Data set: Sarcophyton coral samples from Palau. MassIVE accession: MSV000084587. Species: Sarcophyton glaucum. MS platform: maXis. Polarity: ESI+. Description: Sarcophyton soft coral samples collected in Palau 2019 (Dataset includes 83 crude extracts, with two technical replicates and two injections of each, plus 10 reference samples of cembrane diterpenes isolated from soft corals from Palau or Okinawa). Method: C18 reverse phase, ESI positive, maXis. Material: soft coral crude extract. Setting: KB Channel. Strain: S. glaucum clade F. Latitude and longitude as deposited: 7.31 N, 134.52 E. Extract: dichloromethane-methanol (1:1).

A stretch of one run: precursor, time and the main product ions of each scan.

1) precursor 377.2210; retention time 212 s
[377.2194] 100
[375.2038] 23
[339.1833] 14
[315.1447] 14
[299.1883] 7
[185.1127] 6
[179.0485] 7
[173.0755] 8
[165.0690] 8
[159.0938] 13
[133.0734] 10
[130.9743] 7
[107.0546] 7
[105.0402] 8

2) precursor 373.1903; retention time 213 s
[373.1899] 100
[371.1764] 14
[355.9494] 3
[355.1805] 6
[341.1988] 3
[329.1635] 9
[315.1471] 9
[213.0279] 3
[147.0939] 3
[147.0550] 3
[133.0731] 3
[130.9758] 3
[121.0711] 5
[93.0367] 4

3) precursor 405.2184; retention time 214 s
[405.2184] 100
[403.2320] 18
[403.2023] 29
[374.1992] 13
[373.1890] 87
[357.1924] 26
[341.1618] 18
[339.1814] 18
[329.2015] 17
[275.1136] 15
[219.0800] 39
[207.0794] 15
[177.0671] 19
[175.0508] 13

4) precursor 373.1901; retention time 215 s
[373.1892] 100
[371.2134] 9
[371.1742] 6
[355.1775] 4
[341.1756] 3
[329.1634] 9
[248.9653] 3
[245.9195] 3
[205.0642] 3
[143.0592] 4
[133.0735] 4
[119.0581] 3
[105.0410] 3
[58.9245] 3

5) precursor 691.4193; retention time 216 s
[377.2228] 5
[375.2020] 4
[373.1904] 13
[371.2093] 4
[359.2071] 12
[359.1720] 6
[358.1982] 22
[357.1947] 100
[356.2191] 5
[356.1855] 5
[355.2128] 14
[355.1796] 27
[340.1852] 3
[339.1825] 6

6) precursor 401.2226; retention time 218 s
[401.2225] 100
[399.2113] 8
[385.1917] 58
[359.2079] 8
[343.2145] 13
[341.1976] 22
[339.1812] 13
[327.1833] 15
[248.0179] 8
[213.0723] 9
[133.9435] 10
[119.0610] 8
[115.9324] 9
[84.9264] 8

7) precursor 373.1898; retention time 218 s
[373.1896] 100
[371.2110] 6
[371.1723] 11
[355.1751] 7
[329.1615] 7
[315.1470] 4
[269.9223] 4
[247.9160] 7
[171.0963] 6
[145.0757] 4
[121.0746] 5
[100.9401] 4
[93.0373] 4
[91.0231] 4

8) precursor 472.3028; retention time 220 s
[472.3019] 84
[457.2789] 4
[410.3098] 3
[409.3057] 28
[408.3011] 100
[393.3083] 3
[392.3057] 8
[338.2687] 2
[337.2591] 10
[251.1834] 6
[250.2081] 2
[249.2037] 10
[242.1956] 2
[152.0450] 5

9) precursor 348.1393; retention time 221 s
[183.0943] 5
[159.0950] 7
[157.0772] 7
[142.0543] 5
[135.0524] 6
[133.0734] 11
[131.0613] 9
[130.0595] 100
[121.0735] 10
[109.0721] 6
[105.0400] 7
[95.0539] 8
[93.0375] 9
[84.0478] 43

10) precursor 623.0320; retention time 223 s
[623.0317] 100
[558.0148] 28
[541.0062] 11
[540.0039] 86
[477.9861] 32
[475.9891] 19
[457.9781] 5
[455.9830] 17
[415.9662] 11
[413.9696] 13
[393.9626] 18
[351.9502] 7
[331.9436] 10
[289.9299] 5

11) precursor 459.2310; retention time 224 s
[401.2137] 8
[401.1632] 6
[400.2088] 26
[399.2065] 100
[382.1999] 16
[381.1953] 44
[340.1867] 21
[339.1833] 81
[321.1707] 49
[253.1793] 8
[211.1294] 6
[173.1120] 6
[171.0943] 7
[145.0762] 9

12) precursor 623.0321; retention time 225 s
[623.0314] 100
[558.0154] 25
[541.0078] 9
[540.0036] 77
[477.9847] 30
[475.9893] 17
[457.9785] 4
[455.9825] 15
[415.9662] 10
[413.9708] 10
[393.9630] 18
[351.9507] 7
[331.9425] 8
[289.9308] 5
